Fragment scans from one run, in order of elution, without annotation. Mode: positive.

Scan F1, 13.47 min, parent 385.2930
384.1353|1% 385.1423|26% 385.2912|100%

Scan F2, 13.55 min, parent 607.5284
283.2625|2% 607.5250|100%

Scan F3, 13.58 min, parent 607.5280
283.2623|2% 607.5251|100%

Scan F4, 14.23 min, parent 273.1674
119.0847|4% 145.0997|5% 147.1154|4% 157.1002|4% 161.0945|3% 171.1156|4% 175.1105|3% 185.0939|4% 185.1319|4% 199.1104|5% 199.1460|5% 203.1053|4% 213.0899|4% 213.1275|9% 213.1626|6% 227.1046|3% 227.1416|5% 227.1786|27% 231.1361|4% 241.1236|8% 241.1568|3% 245.1154|3% 245.1519|4% 245.1884|6% 255.0990|4% 255.1374|59% 255.1734|100% 255.2100|6%

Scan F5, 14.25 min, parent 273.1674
133.1004|3% 135.1160|3% 157.1004|3% 161.0953|5% 171.1156|4% 175.1111|4% 197.0952|3% 197.1311|4% 199.1105|6% 199.1471|4% 203.0458|3% 213.0894|5% 213.1271|8% 213.1628|4% 217.1213|3% 227.1428|10% 227.1788|28% 231.1364|4% 241.1220|7% 245.1156|5% 245.1525|5% 245.1888|5% 255.0986|3% 255.1375|59% 255.1734|100% 255.2098|7%

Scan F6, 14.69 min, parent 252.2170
89.0596|75% 128.0702|40% 142.8542|33% 159.0758|36% 170.8273|35% 174.1349|40% 192.0657|55% 192.1017|75% 196.1054|31% 203.9886|34% 209.0442|32% 220.0977|100% 220.1395|79% 234.1539|73%

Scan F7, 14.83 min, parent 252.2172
59.0077|27% 72.0320|24% 76.9761|31% 89.0597|73% 164.9897|32% 173.0423|32% 174.1367|53% 192.1022|52% 192.1387|51% 196.1047|71% 202.1298|34% 206.1259|46% 220.0981|82% 220.1357|68% 234.1149|79% 234.1565|100%

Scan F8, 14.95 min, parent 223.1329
89.0591|15% 95.0849|14% 107.0851|17% 109.0642|13% 109.1008|14% 117.0541|100% 121.0638|14% 121.1005|22% 131.0850|13% 135.0797|23% 135.1159|16% 145.1004|27% 149.0588|15% 149.0955|52% 149.1315|20% 159.1158|12% 163.0749|45% 163.1112|61% 163.1476|25% 167.0692|12% 177.0903|20% 177.1268|28% 181.0853|17% 181.1217|15% 191.1059|50% 205.0848|23% 205.1214|57% 205.1582|35%

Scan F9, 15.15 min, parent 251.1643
89.0592|8% 95.0849|9% 107.0850|6% 109.1007|7% 121.1009|8% 135.0797|5% 135.1158|5% 149.0957|8% 159.1165|7% 163.1111|9% 173.1318|9% 177.0899|8% 177.1267|16% 177.1636|6% 191.0693|8% 191.1059|16% 191.1426|16% 195.1013|27% 201.1257|6% 205.1214|14% 205.1583|10% 209.1167|8% 219.1007|7% 219.1374|18% 233.1159|13% 233.1524|22% 233.1889|9% 251.1610|100%

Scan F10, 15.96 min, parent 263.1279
95.0850|23% 109.1004|24% 121.1007|23% 133.1008|21% 147.1160|24% 161.0956|21% 161.1323|18% 175.0743|22% 175.1112|30% 175.1474|19% 179.0334|30% 189.0909|31% 189.1270|27% 189.1631|28% 203.0690|32% 203.1059|100% 203.1421|37% 203.1790|25% 217.0839|22% 217.1212|86% 217.1579|33% 231.1008|23% 231.1369|22% 235.1322|22% 245.0793|20% 245.1160|93% 245.1521|62% 245.2248|41%

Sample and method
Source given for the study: environmental samples
Instrument: LTQ Orbitrap Elite
Preparation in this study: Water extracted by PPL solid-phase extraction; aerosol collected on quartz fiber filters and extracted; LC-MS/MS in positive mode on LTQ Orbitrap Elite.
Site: Tijuana River
Method: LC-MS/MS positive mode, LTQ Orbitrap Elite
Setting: river water (Tijuana River)
Material: seawater or river water
Extract: PPL solid-phase extraction
Latitude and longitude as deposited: 32.55 N, 117.08 W
Dataset: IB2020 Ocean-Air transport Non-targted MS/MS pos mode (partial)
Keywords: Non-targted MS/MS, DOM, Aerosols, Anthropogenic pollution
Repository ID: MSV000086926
